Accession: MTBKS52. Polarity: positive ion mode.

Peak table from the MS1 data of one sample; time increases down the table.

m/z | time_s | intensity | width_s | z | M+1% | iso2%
103.961 | 958 | 2.2e1 | 22 | - | - | -
533.489 | 958 | 1.7e1 | 4 | - | - | -
142.994 | 958 | 1.5e1 | 6 | - | - | -
136.025 | 958 | 1.4e1 | 3 | - | - | -
928.227 | 958 | 1.4e1 | 3 | - | - | -
494.824 | 958 | 8.1e0 | 4 | - | - | -
553.560 | 959 | 3.5e1 | 7 | - | - | -
678.692 | 959 | 3.3e1 | 4 | 1 | 43 | -
506.473 | 959 | 2.0e1 | 5 | - | - | -
720.758 | 959 | 1.4e1 | 3 | - | - | -
683.654 | 959 | 1.2e1 | 4 | - | - | -
250.185 | 959 | 1.0e1 | 3 | - | - | -
524.531 | 959 | 4.4e1 | 10 | - | - | -
540.555 | 959 | 4.2e1 | 10 | - | - | -
591.579 | 959 | 3.5e1 | 5 | - | - | -
406.337 | 959 | 2.9e1 | 4 | - | - | -
182.194 | 959 | 1.9e1 | 7 | - | - | -
492.456 | 959 | 1.9e1 | 5 | - | - | -
643.606 | 959 | 1.4e1 | 4 | - | - | -
513.524 | 959 | 1.4e1 | 5 | - | - | -
486.496 | 959 | 1.2e1 | 5 | - | - | -
624.650 | 960 | 4.2e1 | 6 | - | - | -
674.665 | 960 | 3.5e1 | 12 | 1 | 61 | -
635.641 | 960 | 3.3e1 | 9 | - | - | -
228.200 | 960 | 1.3e1 | 5 | - | - | -
559.506 | 960 | 1.1e1 | 4 | - | - | -
707.486 | 960 | 5.1e0 | 6 | - | - | -
607.602 | 960 | 3.2e1 | 11 | - | - | -
223.996 | 960 | 3.0e1 | 8 | - | - | -
141.002 | 960 | 2.9e1 | 6 | - | - | -
692.696 | 960 | 2.6e1 | 3 | - | - | -
680.720 | 960 | 2.1e1 | 6 | - | - | -
312.333 | 960 | 2.0e1 | 6 | - | - | -
504.473 | 960 | 1.3e1 | 4 | - | - | -
736.669 | 960 | 1.0e1 | 6 | - | - | -
548.532 | 961 | 3.3e1 | 20 | - | - | -
565.556 | 961 | 2.8e1 | 8 | - | - | -
532.504 | 961 | 1.8e1 | 3 | - | - | -
110.026 | 961 | 1.7e1 | 2 | - | - | -
157.091 | 961 | 1.5e1 | 3 | - | - | -
331.212 | 961 | 9.1e0 | 5 | - | - | -
146.987 | 961 | 4.2e1 | 11 | - | - | -
522.509 | 961 | 3.8e1 | 8 | - | - | -
678.710 | 961 | 3.0e1 | 3 | - | - | -
704.714 | 961 | 2.8e1 | 5 | - | - | -
293.297 | 961 | 1.9e1 | 5 | - | - | -
661.659 | 961 | 1.9e1 | 5 | - | - | -
514.542 | 961 | 1.7e1 | 11 | - | - | -
105.960 | 961 | 1.1e1 | 8 | - | - | -
621.620 | 962 | 3.9e1 | 12 | - | - | -
540.567 | 962 | 3.8e1 | 4 | - | - | -
615.579 | 962 | 2.1e1 | 9 | - | - | -
509.500 | 962 | 1.6e1 | 5 | - | - | -
115.972 | 962 | 1.2e1 | 9 | - | - | -
472.508 | 962 | 1.6e1 | 4 | - | - | -
101.511 | 962 | 1.5e1 | 11 | - | - | -
588.556 | 963 | 3.6e1 | 12 | - | - | -
637.660 | 963 | 2.7e1 | 3 | - | - | -
549.536 | 963 | 2.4e1 | 9 | - | - | -
675.654 | 963 | 2.1e1 | 5 | - | - | -
716.209 | 963 | 1.4e1 | 4 | - | - | -
705.712 | 963 | 1.2e1 | 3 | - | - | -
143.969 | 964 | 4.3e1 | 5 | - | - | -
670.628 | 964 | 2.0e1 | 6 | - | - | -
453.797 | 964 | 1.2e1 | 5 | - | - | -
102.095 | 964 | 9.8e0 | 5 | - | - | -
722.749 | 964 | 7.1e0 | 4 | - | - | -
591.572 | 965 | 3.9e1 | 7 | - | - | -
609.616 | 965 | 3.2e1 | 4 | - | - | -
110.022 | 965 | 1.4e1 | 5 | - | - | -
112.117 | 965 | 7.1e0 | 3 | - | - | -
524.534 | 965 | 3.5e1 | 6 | - | - | -
563.538 | 965 | 2.5e1 | 7 | - | - | -
649.646 | 965 | 2.4e1 | 12 | - | - | -
496.500 | 965 | 2.3e1 | 5 | - | - | -
549.526 | 965 | 2.2e1 | 6 | - | - | -
706.731 | 965 | 1.7e1 | 4 | - | - | -
685.619 | 965 | 1.1e1 | 4 | - | - | -
602.570 | 966 | 4.1e1 | 9 | - | - | -
548.519 | 966 | 3.3e1 | 4 | - | - | -
660.644 | 966 | 3.3e1 | 11 | - | - | -
521.497 | 966 | 2.1e1 | 8 | - | - | -
470.484 | 966 | 1.5e1 | 11 | - | - | -
681.643 | 966 | 1.4e1 | 6 | - | - | -
640.692 | 966 | 1.3e1 | 5 | - | - | -
100.959 | 966 | 5.1e0 | 4 | - | - | -
644.615 | 966 | 2.5e1 | 4 | - | - | -
182.196 | 966 | 2.5e1 | 10 | - | - | -
681.733 | 966 | 1.2e1 | 5 | - | - | -
243.895 | 967 | 3.6e1 | 6 | - | - | -
663.667 | 967 | 2.6e1 | 4 | - | - | -
494.482 | 967 | 1.8e1 | 3 | - | - | -
136.026 | 967 | 1.8e1 | 7 | - | - | -
535.503 | 967 | 1.7e1 | 3 | - | - | -
677.677 | 967 | 1.6e1 | 3 | - | - | -
928.247 | 967 | 1.4e1 | 4 | - | - | -
241.890 | 967 | 1.2e1 | 7 | - | - | -
468.463 | 967 | 1.1e1 | 5 | - | - | -
443.347 | 967 | 1.0e1 | 8 | - | - | -
562.541 | 967 | 4.2e1 | 12 | - | - | -
536.535 | 967 | 3.7e1 | 8 | 1 | 54 | -
548.519 | 967 | 3.3e1 | 4 | - | - | -
141.002 | 967 | 3.0e1 | 13 | - | - | -
534.511 | 967 | 3.0e1 | 12 | - | - | -
523.509 | 967 | 2.0e1 | 4 | - | - | -
704.702 | 967 | 2.0e1 | 4 | - | - | -
587.547 | 967 | 1.9e1 | 13 | - | - | -
146.989 | 968 | 3.4e1 | 4 | - | - | -
678.695 | 968 | 2.9e1 | 7 | - | - | -
406.346 | 968 | 2.6e1 | 4 | - | - | -
616.589 | 968 | 4.3e1 | 4 | - | - | -
597.621 | 968 | 2.7e1 | 2 | - | - | -
642.602 | 968 | 2.4e1 | 6 | - | - | -
586.552 | 968 | 2.2e1 | 4 | - | - | -
561.523 | 968 | 2.1e1 | 4 | - | - | -
507.471 | 968 | 1.8e1 | 3 | - | - | -
105.958 | 968 | 1.5e1 | 6 | - | - | -
630.607 | 969 | 4.6e1 | 5 | - | - | -
652.675 | 969 | 3.4e1 | 5 | - | - | -
664.677 | 969 | 3.1e1 | 5 | - | - | -
553.564 | 969 | 2.9e1 | 3 | - | - | -
186.994 | 969 | 2.0e1 | 5 | - | - | -
525.528 | 969 | 2.0e1 | 4 | - | - | -
142.998 | 969 | 1.8e1 | 7 | - | - | -
506.486 | 969 | 1.7e1 | 3 | - | - | -
508.501 | 969 | 2.6e1 | 5 | - | - | -
113.018 | 969 | 2.0e1 | 3 | - | - | -
726.697 | 969 | 1.5e1 | 3 | - | - | -
648.646 | 970 | 4.6e1 | 19 | - | - | -
624.635 | 970 | 3.5e1 | 3 | - | - | -
595.613 | 970 | 3.1e1 | 5 | - | - | -
546.508 | 970 | 2.7e1 | 9 | - | - | -
575.551 | 970 | 2.5e1 | 10 | - | - | -
573.530 | 970 | 1.4e1 | 3 | - | - | -
143.967 | 970 | 4.1e1 | 8 | - | - | -
593.585 | 970 | 4.0e1 | 15 | - | - | -
102.134 | 970 | 3.1e1 | 13 | - | - | -
645.617 | 970 | 2.5e1 | 4 | - | - | -
581.584 | 971 | 3.9e1 | 4 | - | - | -
607.615 | 971 | 3.3e1 | 4 | - | - | -
598.636 | 971 | 3.0e1 | 5 | - | - | -
629.595 | 971 | 2.2e1 | 5 | - | - | -
927.249 | 971 | 1.6e1 | 6 | - | - | -
506.475 | 971 | 1.4e1 | 3 | - | - | -
647.641 | 971 | 2.7e1 | 6 | - | - | -
674.681 | 971 | 2.7e1 | 5 | - | - | -
105.962 | 971 | 1.1e1 | 4 | - | - | -
457.353 | 971 | 8.1e0 | 4 | - | - | -
650.675 | 972 | 4.4e1 | 6 | 1 | 50 | -
644.623 | 972 | 3.2e1 | 6 | - | - | -
631.609 | 972 | 2.9e1 | 7 | - | - | -
243.892 | 972 | 2.7e1 | 3 | - | - | -
110.022 | 972 | 2.0e1 | 8 | - | - | -
756.732 | 972 | 1.2e1 | 6 | - | - | -
567.584 | 972 | 3.2e1 | 5 | - | - | -
661.646 | 972 | 2.0e1 | 4 | - | - | -
171.153 | 972 | 1.5e1 | 5 | - | - | -
553.554 | 973 | 3.1e1 | 9 | - | - | -
647.630 | 973 | 3.1e1 | 21 | - | - | -
603.565 | 973 | 2.6e1 | 4 | - | - | -
617.590 | 973 | 2.4e1 | 7 | - | - | -
535.506 | 973 | 2.0e1 | 5 | - | - | -
496.505 | 973 | 1.9e1 | 4 | - | - | -
652.681 | 973 | 4.2e1 | 3 | - | - | -
560.525 | 973 | 3.5e1 | 10 | - | - | -
111.527 | 973 | 2.2e1 | 4 | - | - | -
215.136 | 973 | 1.3e1 | 6 | - | - | -
494.830 | 973 | 8.8e0 | 5 | - | - | -
690.696 | 974 | 2.8e1 | 5 | - | - | -
245.876 | 974 | 1.4e1 | 4 | - | - | -
691.728 | 974 | 1.2e1 | 4 | - | - | -
129.989 | 974 | 8.1e0 | 5 | - | - | -
660.641 | 974 | 4.5e1 | 4 | - | - | -
610.634 | 974 | 4.4e1 | 8 | - | - | -
662.672 | 974 | 3.6e1 | 4 | - | - | -
496.492 | 974 | 2.4e1 | 8 | - | - | -
700.659 | 974 | 1.5e1 | 4 | - | - | -
626.554 | 975 | 1.8e1 | 6 | - | - | -
625.667 | 975 | 1.3e1 | 4 | - | - | -
140.969 | 975 | 9.1e0 | 3 | - | - | -
632.625 | 975 | 4.2e1 | 4 | - | - | -
540.557 | 975 | 3.6e1 | 21 | - | - | -
623.616 | 975 | 3.0e1 | 5 | - | - | -
702.695 | 975 | 2.2e1 | 6 | - | - | -
718.716 | 975 | 2.0e1 | 6 | - | - | -
643.604 | 975 | 2.0e1 | 2 | - | - | -
547.506 | 975 | 1.7e1 | 3 | - | - | -
102.091 | 975 | 1.7e1 | 7 | - | - | -
492.465 | 975 | 1.2e1 | 6 | - | - | -
100.018 | 975 | 1.1e1 | 5 | - | - | -
165.998 | 975 | 7.1e0 | 5 | - | - | -
656.628 | 976 | 2.7e1 | 12 | - | - | -
520.488 | 976 | 2.6e1 | 13 | - | - | -
621.624 | 976 | 3.6e1 | 6 | - | - | -
541.561 | 976 | 2.2e1 | 9 | - | - | -
599.526 | 976 | 2.0e1 | 4 | - | - | -
679.681 | 976 | 2.0e1 | 4 | - | - | -
533.499 | 976 | 1.7e1 | 4 | - | - | -
112.522 | 976 | 1.6e1 | 8 | - | - | -
584.515 | 976 | 1.6e1 | 5 | - | - | -
217.119 | 976 | 1.5e1 | 5 | - | - | -
530.502 | 976 | 1.1e1 | 4 | - | - | -
610.621 | 977 | 4.1e1 | 4 | - | - | -
602.578 | 977 | 3.5e1 | 5 | - | - | -
644.622 | 977 | 3.3e1 | 3 | - | - | -
273.174 | 977 | 2.8e1 | 4 | - | - | -
546.511 | 977 | 2.8e1 | 9 | - | - | -
182.199 | 977 | 2.4e1 | 8 | - | - | -
523.503 | 977 | 2.0e1 | 5 | - | - | -
646.635 | 977 | 4.2e1 | 3 | - | - | -
576.563 | 977 | 3.8e1 | 4 | - | - | -
184.993 | 977 | 3.8e1 | 10 | - | - | -
658.639 | 977 | 3.1e1 | 7 | - | - | -
339.365 | 977 | 2.0e1 | 6 | - | - | -
572.522 | 977 | 1.9e1 | 7 | - | - | -
927.259 | 977 | 1.8e1 | 9 | - | - | -
147.936 | 977 | 1.7e1 | 5 | - | - | -
669.624 | 977 | 1.5e1 | 4 | - | - | -
758.760 | 977 | 1.0e1 | 5 | - | - | -
101.513 | 977 | 7.1e0 | 4 | - | - | -
512.521 | 978 | 2.8e1 | 3 | - | - | -
684.645 | 978 | 2.4e1 | 7 | - | - | -
664.683 | 978 | 3.1e1 | 6 | - | - | -
141.965 | 978 | 3.0e1 | 4 | - | - | -
600.546 | 978 | 2.4e1 | 5 | - | - | -
675.684 | 978 | 1.7e1 | 8 | - | - | -
337.345 | 978 | 6.1e0 | 6 | - | - | -
581.576 | 979 | 3.2e1 | 7 | - | - | -
688.683 | 979 | 2.4e1 | 6 | - | - | -
706.707 | 979 | 2.4e1 | 9 | - | - | -
649.646 | 979 | 2.2e1 | 4 | - | - | -
716.710 | 979 | 2.1e1 | 5 | - | - | -
494.477 | 979 | 1.7e1 | 5 | - | - | -
129.994 | 979 | 1.3e1 | 3 | - | - | -
142.099 | 979 | 9.1e0 | 7 | - | - | -
636.643 | 979 | 4.5e1 | 3 | - | - | -
143.969 | 979 | 3.3e1 | 6 | - | - | -
678.675 | 979 | 2.4e1 | 4 | - | - | -
186.983 | 979 | 1.2e1 | 7 | - | - | -
124.091 | 979 | 1.0e1 | 7 | - | - | -
406.336 | 980 | 2.8e1 | 6 | - | - | -
659.629 | 980 | 2.2e1 | 4 | - | - | -
521.492 | 980 | 1.8e1 | 4 | - | - | -
250.182 | 980 | 9.1e0 | 4 | - | - | -
628.585 | 980 | 2.7e1 | 8 | - | - | -
623.636 | 980 | 2.6e1 | 7 | - | - | -
217.112 | 980 | 2.0e1 | 7 | - | - | -
612.658 | 980 | 1.7e1 | 6 | - | - | -
573.522 | 980 | 1.7e1 | 5 | - | - | -
689.675 | 980 | 1.5e1 | 4 | - | - | -
500.525 | 980 | 1.3e1 | 4 | - | - | -
639.539 | 980 | 1.2e1 | 6 | - | - | -
595.617 | 981 | 4.0e1 | 4 | - | - | -
610.634 | 981 | 3.7e1 | 4 | - | - | -
102.131 | 981 | 3.2e1 | 9 | - | - | -
103.960 | 981 | 2.8e1 | 24 | - | - | -
565.551 | 981 | 2.6e1 | 5 | - | - | -
102.097 | 981 | 1.9e1 | 5 | - | - | -
625.673 | 981 | 1.6e1 | 3 | - | - | -
768.751 | 981 | 7.1e0 | 3 | - | - | -
146.989 | 981 | 4.1e1 | 13 | - | - | -
536.525 | 981 | 3.6e1 | 15 | - | - | -
534.505 | 981 | 3.0e1 | 6 | - | - | -
567.574 | 981 | 2.9e1 | 13 | - | - | -
702.706 | 981 | 2.3e1 | 4 | - | - | -
642.621 | 981 | 2.3e1 | 5 | - | - | -
535.513 | 981 | 2.2e1 | 3 | - | - | -
170.100 | 982 | 1.8e1 | 6 | - | - | -
223.990 | 982 | 1.6e1 | 4 | - | - | -
393.311 | 982 | 1.4e1 | 7 | - | - | -
538.539 | 982 | 3.7e1 | 5 | - | - | -
524.530 | 982 | 3.6e1 | 5 | - | - | -
273.179 | 982 | 3.0e1 | 3 | - | - | -
688.675 | 982 | 2.1e1 | 5 | - | - | -
615.570 | 982 | 2.1e1 | 5 | - | - | -
570.610 | 982 | 2.0e1 | 6 | - | - | -
483.471 | 982 | 1.4e1 | 5 | - | - | -
596.615 | 983 | 4.5e1 | 19 | - | - | -
562.548 | 983 | 3.6e1 | 16 | - | - | -
645.627 | 983 | 2.2e1 | 8 | - | - | -
575.528 | 983 | 2.0e1 | 4 | - | - | -
556.591 | 983 | 1.9e1 | 10 | - | - | -
657.606 | 983 | 1.7e1 | 7 | - | - | -
550.548 | 983 | 4.2e1 | 4 | - | - | -
523.511 | 983 | 2.1e1 | 10 | - | - | -
671.609 | 983 | 1.5e1 | 4 | - | - | -
140.964 | 983 | 4.2e0 | 3 | - | - | -
604.599 | 984 | 4.1e1 | 7 | - | - | -
638.672 | 984 | 3.0e1 | 5 | - | - | -
593.590 | 984 | 2.9e1 | 5 | - | - | -
629.583 | 984 | 2.1e1 | 4 | - | - | -
339.364 | 984 | 1.7e1 | 10 | - | - | -
511.520 | 984 | 1.6e1 | 5 | - | - | -
141.996 | 984 | 1.2e1 | 5 | - | - | -
612.210 | 984 | 4.3e1 | 7 | - | - | -
143.966 | 984 | 2.8e1 | 12 | - | - | -
565.564 | 984 | 2.4e1 | 4 | - | - | -
684.646 | 984 | 2.2e1 | 4 | - | - | -
718.693 | 984 | 2.0e1 | 4 | - | - | -
514.541 | 984 | 1.5e1 | 5 | - | - | -
100.015 | 984 | 1.0e1 | 6 | - | - | -
683.638 | 984 | 1.0e1 | 4 | - | - | -
527.445 | 984 | 8.2e0 | 4 | - | - | -
124.091 | 984 | 8.1e0 | 5 | - | - | -
588.564 | 985 | 3.0e1 | 6 | - | - | -
609.611 | 985 | 2.9e1 | 3 | - | - | -
560.514 | 985 | 2.5e1 | 6 | - | - | -
624.210 | 985 | 1.9e1 | 7 | - | - | -
625.201 | 985 | 1.8e1 | 5 | - | - | -
136.028 | 985 | 1.6e1 | 5 | - | - | -
494.830 | 985 | 1.1e1 | 4 | - | - | -
748.798 | 985 | 9.1e0 | 6 | - | - | -
613.666 | 985 | 9.1e0 | 5 | - | - | -
454.435 | 985 | 7.1e0 | 5 | - | - | -
619.610 | 985 | 4.3e1 | 2 | - | - | -
642.603 | 985 | 2.4e1 | 4 | - | - | -
532.491 | 985 | 1.9e1 | 6 | - | - | -
507.478 | 985 | 1.4e1 | 7 | - | - | -
443.350 | 985 | 1.3e1 | 4 | - | - | -
472.499 | 985 | 8.1e0 | 5 | - | - | -
621.616 | 986 | 3.7e1 | 3 | - | - | -
102.134 | 986 | 3.5e1 | 3 | - | - | -
638.220 | 986 | 2.3e1 | 6 | - | - | -
527.553 | 986 | 1.8e1 | 3 | - | - | -
141.960 | 986 | 1.7e1 | 3 | - | - | -
613.192 | 986 | 1.6e1 | 3 | - | - | -
512.527 | 986 | 3.0e1 | 8 | - | - | -
129.999 | 986 | 7.6e0 | 4 | - | - | -
602.570 | 987 | 3.8e1 | 8 | - | - | -
587.529 | 987 | 2.5e1 | 11 | - | - | -
615.566 | 987 | 1.9e1 | 4 | - | - | -
157.086 | 987 | 1.5e1 | 3 | - | - | -
716.220 | 987 | 1.4e1 | 4 | - | - | -
720.747 | 987 | 1.1e1 | 4 | - | - | -
550.545 | 987 | 4.5e1 | 4 | - | - | -
648.668 | 987 | 3.4e1 | 3 | - | - | -
672.656 | 987 | 2.2e1 | 3 | - | - | -
678.686 | 987 | 2.2e1 | 3 | - | - | -
170.105 | 987 | 2.0e1 | 6 | - | - | -
656.616 | 987 | 1.8e1 | 4 | - | - | -
217.116 | 987 | 1.8e1 | 5 | - | - | -
599.524 | 987 | 1.6e1 | 5 | - | - | -
112.524 | 987 | 9.1e0 | 4 | - | - | -
185.118 | 987 | 6.2e0 | 7 | - | - | -
146.990 | 988 | 3.6e1 | 4 | - | - | -
526.542 | 988 | 2.9e1 | 4 | - | - | -
674.660 | 988 | 2.6e1 | 6 | - | - | -
548.526 | 988 | 2.6e1 | 4 | - | - | -
689.666 | 988 | 1.7e1 | 5 | - | - | -
730.703 | 988 | 1.6e1 | 5 | - | - | -
494.473 | 988 | 1.6e1 | 4 | - | - | -
727.682 | 988 | 8.4e0 | 5 | - | - | -
607.596 | 988 | 3.8e1 | 4 | - | - | -
563.541 | 988 | 2.8e1 | 7 | - | - | -
704.711 | 988 | 2.5e1 | 4 | - | - | -
506.480 | 988 | 1.8e1 | 6 | - | - | -
112.114 | 988 | 9.7e0 | 5 | - | - | -
649.640 | 989 | 2.5e1 | 4 | - | - | -
537.520 | 989 | 2.2e1 | 4 | - | - | -
149.027 | 989 | 2.0e1 | 8 | - | - | -
406.346 | 989 | 1.9e1 | 6 | - | - | -
619.601 | 989 | 3.9e1 | 5 | - | - | -
591.565 | 989 | 3.3e1 | 13 | - | - | -
609.619 | 989 | 2.7e1 | 9 | - | - | -
243.893 | 989 | 2.4e1 | 4 | - | - | -
569.587 | 989 | 1.9e1 | 6 | - | - | -
589.549 | 989 | 1.8e1 | 4 | - | - | -
638.211 | 989 | 1.2e1 | 4 | - | - | -
170.099 | 989 | 1.1e1 | 4 | - | - | -
526.436 | 989 | 9.1e0 | 4 | - | - | -
624.648 | 990 | 4.1e1 | 5 | - | - | -
646.633 | 990 | 3.7e1 | 11 | - | - | -
676.675 | 990 | 3.2e1 | 5 | - | - | -
670.624 | 990 | 2.6e1 | 4 | - | - | -
644.627 | 990 | 2.4e1 | 5 | - | - | -
534.510 | 990 | 2.4e1 | 10 | - | - | -
663.677 | 990 | 2.3e1 | 6 | - | - | -
688.679 | 990 | 2.3e1 | 3 | - | - | -
691.681 | 990 | 2.1e1 | 5 | - | - | -
301.150 | 990 | 1.0e1 | 5 | - | - | -
504.469 | 990 | 9.1e0 | 4 | - | - | -
199.176 | 990 | 6.1e0 | 3 | - | - | -
634.626 | 990 | 4.4e1 | 5 | - | - | -
554.577 | 990 | 4.2e1 | 5 | - | - | -
550.532 | 990 | 4.2e1 | 5 | - | - | -
139.991 | 990 | 2.8e1 | 6 | - | - | -
273.175 | 990 | 2.2e1 | 2 | - | - | -
553.558 | 990 | 1.9e1 | 5 | - | - | -
359.263 | 990 | 8.1e0 | 3 | - | - | -
228.195 | 990 | 6.1e0 | 4 | - | - | -
577.550 | 991 | 2.9e1 | 8 | - | - | -
678.702 | 991 | 2.8e1 | 4 | - | - | -
413.277 | 991 | 1.8e1 | 2 | - | - | -
710.688 | 991 | 1.4e1 | 6 | - | - | -
147.935 | 991 | 9.9e0 | 3 | - | - | -
510.520 | 991 | 2.1e1 | 9 | - | - | -
546.515 | 991 | 2.1e1 | 10 | - | - | -
629.583 | 991 | 1.7e1 | 3 | - | - | -
639.220 | 991 | 8.1e0 | 4 | - | - | -
537.532 | 992 | 2.6e1 | 5 | - | - | -
